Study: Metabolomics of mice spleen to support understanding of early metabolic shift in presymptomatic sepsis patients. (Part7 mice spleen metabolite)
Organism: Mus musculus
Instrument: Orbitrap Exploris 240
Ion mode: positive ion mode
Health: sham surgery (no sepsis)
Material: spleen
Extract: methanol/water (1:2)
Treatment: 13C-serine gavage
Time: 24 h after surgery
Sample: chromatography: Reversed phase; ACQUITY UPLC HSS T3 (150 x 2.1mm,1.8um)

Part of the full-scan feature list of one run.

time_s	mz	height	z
428	219.138	1.0e6	-
428	682.958	6.5e5	-
428	568.965	5.8e5	-
428	970.769	3.8e5	2
428	858.188	3.5e5	-
428	564.615	3.1e5	-
428	846.420	2.6e5	-
428	128.107	1.9e5	-
429	780.232	1.1e6	-
429	555.354	9.2e5	2
429	229.227	9.1e5	-
429	780.064	9.0e5	3
429	904.263	8.5e5	-
429	780.566	7.3e5	-
429	935.877	5.9e5	-
429	373.090	5.9e5	-
429	366.176	5.8e5	-
429	753.553	5.8e5	1
429	335.134	5.4e5	-
429	229.143	5.2e5	-
429	301.162	4.0e5	-
429	552.843	3.8e5	-
429	936.477	3.3e5	-
429	780.189	2.2e5	-
429	798.201	2.1e5	-
429	269.136	1.9e5	-
429	668.915	1.8e5	-
429	936.681	1.7e5	-
429	118.979	1.4e5	-
429	113.096	1.3e5	-
430	768.058	1.5e6	1
430	753.887	1.4e6	3
430	697.899	1.3e6	2
430	753.720	1.2e6	3
430	332.197	1.1e6	-
430	904.463	1.0e6	-
430	922.470	9.5e5	-
430	904.664	8.5e5	-
430	904.864	7.8e5	-
430	921.468	7.6e5	-
430	697.648	7.5e5	2
430	845.200	7.0e5	-
430	845.450	6.9e5	-
430	936.077	5.7e5	-
430	936.277	5.6e5	-
430	658.767	4.5e5	-
430	794.696	4.0e5	-
430	241.141	3.6e5	-
430	844.947	3.6e5	-
430	169.122	3.4e5	-
430	659.053	3.0e5	-
430	905.064	3.0e5	-
430	676.563	2.9e5	-
430	930.194	2.8e5	-
430	186.149	2.3e5	-
430	164.984	1.9e5	-
430	168.138	1.9e5	-
430	137.096	1.5e5	-
430	786.550	1.5e5	-
430	536.342	1.3e6	-
430	577.367	6.9e5	2
430	705.792	6.1e5	-
430	823.090	5.8e5	3
430	822.921	5.2e5	3
430	107.085	4.9e5	-
430	151.112	4.9e5	-
430	223.130	4.8e5	-
430	797.413	2.8e5	-
430	815.081	2.5e5	-
430	163.075	2.5e5	-
430	321.131	2.3e5	-
430	820.069	2.2e5	-
430	81.070	1.8e5	-
430	197.117	1.3e5	-
431	695.357	1.6e6	-
431	973.698	1.5e6	-
431	695.787	1.3e6	-
431	973.899	1.1e6	-
431	796.743	1.0e6	-
431	810.915	8.7e5	1
431	683.211	8.6e5	-
431	695.931	8.3e5	-
431	955.891	8.0e5	-
431	683.067	7.5e5	-
431	695.214	7.4e5	-
431	599.380	7.2e5	2
431	972.896	6.8e5	-
431	956.091	6.7e5	-
431	797.078	6.3e5	-
431	705.649	6.0e5	-
431	796.576	5.9e5	3
431	696.073	5.8e5	-
431	955.691	5.7e5	-
431	682.925	5.1e5	-
431	956.292	4.1e5	-
431	683.497	4.0e5	-
431	683.354	3.8e5	-
431	804.743	3.7e5	-
431	163.977	2.7e5	-
431	820.236	2.3e5	-
